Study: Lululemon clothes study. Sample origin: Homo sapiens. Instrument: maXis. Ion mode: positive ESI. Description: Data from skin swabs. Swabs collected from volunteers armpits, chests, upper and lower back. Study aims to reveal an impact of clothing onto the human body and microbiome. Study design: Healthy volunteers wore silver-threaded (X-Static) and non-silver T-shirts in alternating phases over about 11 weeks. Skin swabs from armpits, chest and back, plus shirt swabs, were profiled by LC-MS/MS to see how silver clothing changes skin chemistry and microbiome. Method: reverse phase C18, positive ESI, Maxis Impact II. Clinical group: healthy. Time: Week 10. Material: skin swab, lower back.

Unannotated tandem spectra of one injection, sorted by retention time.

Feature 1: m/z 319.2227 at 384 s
1. 135.1137, 139
2. 139.1552, 116
3. 157.1222, 116
4. 167.0497, 153
5. 213.0900, 125
6. 219.1413, 125
7. 276.8814, 149
8. 283.2562, 135
9. 299.1565, 121
10. 319.2249, 999

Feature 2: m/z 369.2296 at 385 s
1. 107.0545, 240
2. 107.0716, 999
3. 215.0597, 226
4. 217.1500, 173
5. 227.1322, 220
6. 229.1557, 180
7. 348.8462, 193
8. 349.1922, 193
9. 367.2604, 186
10. 367.3979, 246

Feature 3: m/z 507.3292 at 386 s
1. 125.0977, 162
2. 133.1046, 178
3. 138.0645, 162
4. 139.0256, 157
5. 163.1140, 162
6. 217.1640, 194
7. 229.1068, 167
8. 300.1347, 162
9. 432.7478, 194
10. 507.3304, 999

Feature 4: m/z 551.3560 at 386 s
1. 133.0863, 89
2. 173.0950, 82
3. 184.0797, 89
4. 199.0941, 91
5. 339.2598, 101
6. 347.2068, 82
7. 404.2543, 79
8. 529.9429, 116
9. 548.3636, 159
10. 551.3535, 999

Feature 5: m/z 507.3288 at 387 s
1. 107.0827, 118
2. 144.0811, 115
3. 155.1008, 142
4. 233.1539, 122
5. 235.1316, 125
6. 375.2238, 135
7. 433.1898, 132
8. 443.1611, 179
9. 505.2998, 118
10. 507.3301, 999

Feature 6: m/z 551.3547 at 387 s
1. 83.0862, 104
2. 210.1396, 107
3. 216.0876, 104
4. 217.1193, 117
5. 248.2073, 110
6. 293.1504, 140
7. 311.1455, 117
8. 351.2323, 101
9. 549.3419, 149
10. 551.3550, 999

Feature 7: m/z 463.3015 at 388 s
1. 97.0698, 143
2. 107.0868, 143
3. 157.1237, 157
4. 163.0829, 133
5. 175.9964, 181
6. 218.0289, 171
7. 239.1397, 162
8. 312.2390, 190
9. 460.2513, 138
10. 463.3024, 999

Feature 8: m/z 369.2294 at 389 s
1. 107.0703, 999
2. 123.1205, 231
3. 183.0645, 283
4. 212.1275, 216
5. 266.1497, 268
6. 310.1907, 246
7. 344.1842, 253
8. 363.1175, 216
9. 367.2076, 216
10. 367.2824, 380

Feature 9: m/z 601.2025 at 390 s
1. 133.0874, 112
2. 137.1334, 106
3. 197.1318, 109
4. 233.0754, 233
5. 234.0950, 118
6. 381.0948, 159
7. 382.0838, 106
8. 479.1792, 136
9. 599.3790, 127
10. 601.2033, 999

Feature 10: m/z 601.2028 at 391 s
1. 133.0889, 208
2. 133.1050, 110
3. 155.1067, 107
4. 209.1259, 113
5. 233.0784, 211
6. 381.0998, 583
7. 415.2547, 229
8. 443.2685, 144
9. 479.1601, 150
10. 601.2067, 999

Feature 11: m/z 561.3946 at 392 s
1. 95.0853, 98
2. 181.1227, 122
3. 194.0577, 95
4. 265.1063, 92
5. 276.1991, 98
6. 283.1417, 92
7. 299.1875, 103
8. 559.2654, 111
9. 559.3280, 128
10. 561.3982, 999

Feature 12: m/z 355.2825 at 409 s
1. 115.0929, 114
2. 117.0453, 128
3. 125.0993, 83
4. 153.0981, 90
5. 166.9943, 104
6. 196.1228, 80
7. 221.2198, 76
8. 282.2768, 76
9. 353.1788, 93
10. 355.2811, 999

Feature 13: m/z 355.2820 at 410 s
1. 95.0885, 165
2. 97.0619, 160
3. 117.0627, 180
4. 165.1672, 175
5. 263.1658, 144
6. 265.2504, 185
7. 314.1525, 190
8. 336.2573, 144
9. 348.0483, 144
10. 355.2807, 999

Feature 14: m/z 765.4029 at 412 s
1. 121.0807, 102
2. 181.1270, 102
3. 205.0838, 91
4. 221.1907, 88
5. 283.0173, 88
6. 290.1543, 94
7. 453.3223, 86
8. 664.4641, 110
9. 701.4294, 94
10. 765.4010, 999

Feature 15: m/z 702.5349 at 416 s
1. 89.0606, 263
2. 133.0882, 376
3. 177.1096, 300
4. 255.1317, 233
5. 351.2502, 240
6. 369.3250, 323
7. 462.2690, 285
8. 513.2352, 240
9. 665.4300, 233
10. 702.5336, 999

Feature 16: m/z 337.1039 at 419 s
1. 155.0940, 236
2. 158.9946, 130
3. 173.0925, 297
4. 179.0804, 168
5. 226.1204, 290
6. 237.1369, 175
7. 291.2026, 229
8. 335.1385, 198
9. 335.2457, 328
10. 337.1077, 999

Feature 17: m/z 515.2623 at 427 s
1. 149.0969, 187
2. 189.0933, 187
3. 297.2476, 214
4. 309.2531, 187
5. 367.3631, 241
6. 415.7634, 187
7. 435.3027, 192
8. 435.3680, 538
9. 513.3495, 220
10. 515.2632, 999

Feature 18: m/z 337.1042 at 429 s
1. 158.9318, 44
2. 222.1876, 140
3. 235.1415, 184
4. 275.1998, 125
5. 317.9099, 272
6. 319.1859, 169
7. 335.2537, 294
8. 337.1054, 999

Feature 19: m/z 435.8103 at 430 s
1. 89.0566, 673
2. 97.1032, 695
3. 113.1340, 652
4. 117.0801, 673
5. 269.2422, 760
6. 277.1683, 782
7. 318.1898, 717
8. 329.2937, 673
9. 386.1815, 673
10. 393.2027, 999

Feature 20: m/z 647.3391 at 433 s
1. 195.0567, 51
2. 195.0984, 44
3. 347.2467, 39
4. 415.3394, 44
5. 527.3905, 122
6. 528.3947, 51
7. 543.3942, 42
8. 567.3767, 57
9. 645.4096, 47
10. 647.3405, 999

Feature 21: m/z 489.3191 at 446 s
1. 83.0846, 198
2. 89.0603, 133
3. 98.1069, 109
4. 111.1176, 150
5. 133.0876, 167
6. 211.2459, 112
7. 471.3456, 136
8. 478.3308, 252
9. 486.3052, 126
10. 489.3203, 999

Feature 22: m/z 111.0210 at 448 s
1. 97.1150, 444
2. 100.0174, 833
3. 109.0182, 999

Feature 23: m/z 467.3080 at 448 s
1. 89.0598, 298
2. 90.0649, 127
3. 133.0867, 275
4. 177.1106, 171
5. 333.1871, 137
6. 351.1725, 137
7. 351.2038, 141
8. 460.5161, 131
9. 464.2927, 161
10. 467.3089, 999

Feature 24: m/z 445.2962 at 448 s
1. 89.0588, 248
2. 102.0692, 201
3. 141.1630, 219
4. 151.0957, 189
5. 232.1272, 201
6. 233.1295, 213
7. 256.2755, 207
8. 329.1869, 195
9. 329.6905, 189
10. 445.2930, 999

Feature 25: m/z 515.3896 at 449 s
1. 107.0848, 106
2. 111.0738, 120
3. 206.9989, 83
4. 263.2370, 134
5. 325.2332, 91
6. 357.0636, 71
7. 408.6774, 77
8. 428.7578, 114
9. 513.3660, 77
10. 515.3898, 999

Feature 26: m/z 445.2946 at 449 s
1. 85.1043, 83
2. 103.0717, 80
3. 107.0788, 85
4. 133.0867, 206
5. 210.1139, 171
6. 227.0192, 85
7. 434.3120, 128
8. 440.7252, 93
9. 442.7929, 88
10. 445.2951, 999

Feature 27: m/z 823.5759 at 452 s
1. 133.0896, 85
2. 187.1182, 91
3. 344.9579, 96
4. 410.3108, 88
5. 722.7139, 91
6. 738.4043, 96
7. 738.4699, 140
8. 738.9790, 138
9. 819.6190, 91
10. 823.5714, 999

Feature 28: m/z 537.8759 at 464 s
1. 97.1036, 999
2. 113.1343, 704
3. 133.0841, 835
4. 177.1165, 606
5. 298.6723, 557
6. 320.6823, 573
7. 344.2522, 704
8. 366.7637, 672
9. 498.2802, 704
10. 537.8782, 802

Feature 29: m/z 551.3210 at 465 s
1. 132.1028, 165
2. 133.9725, 122
3. 177.1061, 113
4. 230.9224, 113
5. 298.3467, 161
6. 371.0788, 122
7. 447.0455, 143
8. 471.3650, 999
9. 472.3693, 230
10. 506.7359, 130

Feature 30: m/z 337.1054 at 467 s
1. 104.8958, 24
2. 125.1293, 86
3. 259.1063, 69
4. 297.0453, 37
5. 319.0766, 90
6. 335.2269, 53
7. 335.3290, 61
8. 337.1048, 999

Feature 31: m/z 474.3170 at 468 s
1. 95.0850, 652
2. 133.0909, 632
3. 161.1336, 693
4. 217.1433, 612
5. 307.1042, 591
6. 320.2221, 591
7. 363.1738, 856
8. 419.2307, 612
9. 472.3142, 550
10. 472.3678, 999

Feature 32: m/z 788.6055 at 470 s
1. 117.0803, 127
2. 177.0764, 127
3. 177.1203, 123
4. 221.1496, 136
5. 434.7049, 148
6. 691.4990, 452
7. 692.5021, 308
8. 693.5005, 160
9. 771.5668, 189
10. 788.6078, 999

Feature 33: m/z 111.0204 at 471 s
1. 109.0205, 999

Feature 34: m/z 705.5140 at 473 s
1. 184.0739, 51
2. 187.0798, 31
3. 267.1583, 33
4. 301.0594, 32
5. 361.2421, 34
6. 415.2561, 46
7. 585.4323, 97
8. 586.4363, 51
9. 701.5742, 57
10. 705.5106, 999

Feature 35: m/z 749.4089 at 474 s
1. 201.1559, 55
2. 239.0890, 72
3. 284.1276, 59
4. 470.7183, 55
5. 629.4588, 105
6. 630.4520, 79
7. 661.3575, 66
8. 670.5021, 61
9. 747.4971, 92
10. 749.4100, 999

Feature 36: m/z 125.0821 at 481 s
1. 124.0859, 999
2. 125.0842, 619

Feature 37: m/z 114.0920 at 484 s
1. 95.5672, 40
2. 114.0929, 999

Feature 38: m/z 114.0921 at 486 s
1. 87.0388, 161
2. 114.0900, 999

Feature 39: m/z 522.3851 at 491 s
1. 115.1151, 771
2. 173.1554, 856
3. 174.1599, 771
4. 201.1586, 942
5. 243.1830, 942
6. 311.2546, 771
7. 330.7371, 913
8. 485.6501, 999
9. 487.3148, 828
10. 514.5864, 799

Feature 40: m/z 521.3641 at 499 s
1. 89.0588, 590
2. 123.0767, 639
3. 133.0893, 950
4. 161.1183, 540
5. 177.1161, 999
6. 253.2215, 655
7. 283.1820, 622
8. 305.1648, 590
9. 395.7385, 590
10. 396.2141, 540

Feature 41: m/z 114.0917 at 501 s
1. 113.9367, 209
2. 114.0920, 999
3. 114.5007, 97

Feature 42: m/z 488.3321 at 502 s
1. 89.0516, 192
2. 122.0652, 174
3. 159.1407, 248
4. 166.0936, 205
5. 232.1287, 180
6. 432.7906, 168
7. 456.3490, 242
8. 477.8463, 174
9. 481.2670, 223
10. 488.3343, 999

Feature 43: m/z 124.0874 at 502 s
1. 123.0440, 126
2. 123.0949, 188
3. 123.9625, 108
4. 124.0157, 217
5. 124.0379, 143
6. 124.0872, 999

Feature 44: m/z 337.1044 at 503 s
1. 97.0663, 356
2. 100.0775, 104
3. 138.1349, 130
4. 142.1140, 243
5. 156.1449, 200
6. 223.0942, 217
7. 282.2785, 130
8. 321.3055, 252
9. 322.1891, 243
10. 337.1070, 999

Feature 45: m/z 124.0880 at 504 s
1. 123.0903, 80
2. 124.0869, 999

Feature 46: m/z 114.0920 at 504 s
1. 114.0599, 232
2. 114.0927, 999

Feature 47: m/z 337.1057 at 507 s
1. 212.0796, 184
2. 241.2368, 184
3. 311.9735, 100
4. 335.2050, 161
5. 337.1023, 999

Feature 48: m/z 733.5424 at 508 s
1. 116.0831, 166
2. 177.1116, 114
3. 188.9594, 153
4. 208.0187, 123
5. 238.1199, 114
6. 291.2256, 149
7. 363.2376, 118
8. 678.0917, 140
9. 730.4733, 131
10. 733.5456, 999

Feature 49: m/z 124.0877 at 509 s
1. 123.0918, 256
2. 123.9625, 125
3. 124.0411, 161
4. 124.0875, 999

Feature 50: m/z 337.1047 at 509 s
1. 208.9185, 195
2. 226.1927, 203
3. 268.2673, 162
4. 277.1962, 106
5. 295.8691, 292
6. 296.3215, 203
7. 314.9562, 203
8. 335.1903, 252
9. 335.2231, 179
10. 337.1074, 999

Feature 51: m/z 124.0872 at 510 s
1. 123.0848, 98
2. 123.8405, 91
3. 124.0156, 91
4. 124.0360, 126
5. 124.0879, 999
6. 124.1107, 108

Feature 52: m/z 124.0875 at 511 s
1. 123.0482, 64
2. 123.0949, 96
3. 123.1189, 84
4. 124.0376, 96
5. 124.0880, 999

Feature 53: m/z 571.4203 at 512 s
1. 81.0313, 354
2. 115.1121, 715
3. 117.0899, 548
4. 173.1545, 999
5. 175.1303, 458
6. 176.1407, 305
7. 185.1322, 257
8. 217.1904, 229
9. 291.2144, 361
10. 571.4147, 333

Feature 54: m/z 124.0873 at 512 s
1. 123.0921, 68
2. 124.0670, 113
3. 124.0873, 999
4. 124.1329, 18

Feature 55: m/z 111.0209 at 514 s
1. 98.9647, 295
2. 100.9577, 442
3. 111.0173, 999

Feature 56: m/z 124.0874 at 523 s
1. 123.0903, 142
2. 123.1168, 68
3. 124.0200, 94
4. 124.0881, 999

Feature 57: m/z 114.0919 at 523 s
1. 114.0555, 150
2. 114.0933, 999
3. 114.1151, 104

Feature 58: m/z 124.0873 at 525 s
1. 96.0877, 56
2. 124.0869, 999

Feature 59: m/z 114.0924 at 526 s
1. 113.0370, 90
2. 114.0386, 149
3. 114.0705, 122
4. 114.0916, 999

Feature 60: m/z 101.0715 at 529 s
1. 100.1152, 93
2. 101.0359, 271
3. 101.0550, 432
4. 101.0714, 999
